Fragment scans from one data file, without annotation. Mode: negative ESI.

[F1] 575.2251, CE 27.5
61.988 = 1.00
122.025 = 0.10
123.028 = 0.04
124.030 = 0.01

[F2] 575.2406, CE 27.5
78.035 = 0.03
122.025 = 1.00
123.028 = 0.01

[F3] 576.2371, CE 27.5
112.887 = 0.62
119.050 = 1.00
203.904 = 0.56
291.149 = 0.62
470.712 = 0.86

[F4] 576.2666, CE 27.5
61.988 = 1.00

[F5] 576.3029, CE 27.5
61.988 = 1.00
70.051 = 0.01

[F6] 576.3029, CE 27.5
61.988 = 1.00

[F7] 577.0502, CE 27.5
79.957 = 0.03
96.960 = 1.00
517.032 = 0.02

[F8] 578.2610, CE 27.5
61.988 = 0.37
67.937 = 0.32
119.050 = 1.00
122.025 = 0.61
154.871 = 0.32
261.860 = 0.32
280.338 = 0.32
546.187 = 0.37
560.234 = 0.68

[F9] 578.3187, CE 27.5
61.988 = 1.00
71.014 = 0.02
78.986 = 0.02
79.958 = 0.02
80.965 = 0.10
94.981 = 0.03
164.986 = 0.02
217.190 = 0.01
225.007 = 0.02
395.825 = 0.01

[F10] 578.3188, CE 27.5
61.988 = 1.00
78.959 = 0.02
80.965 = 0.01
267.030 = 0.02
268.037 = 0.06
269.042 = 0.04
279.234 = 0.01

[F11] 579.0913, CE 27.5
65.003 = 0.24
92.998 = 0.05
96.993 = 0.07
136.988 = 0.19
164.983 = 0.49
269.046 = 1.00
270.049 = 0.04
271.061 = 0.10
287.056 = 0.09
561.079 = 0.04

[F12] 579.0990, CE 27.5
59.014 = 0.04
60.993 = 0.14
65.003 = 0.03
88.988 = 1.00
136.988 = 0.03
164.982 = 0.05
269.045 = 0.07
271.061 = 0.03
313.072 = 0.05
489.113 = 0.04

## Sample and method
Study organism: Scutellaria barbata
MS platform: Q Exactive
Study: Reference metabolome of Scutellaria barbata, several tissues, redundant spectra removed
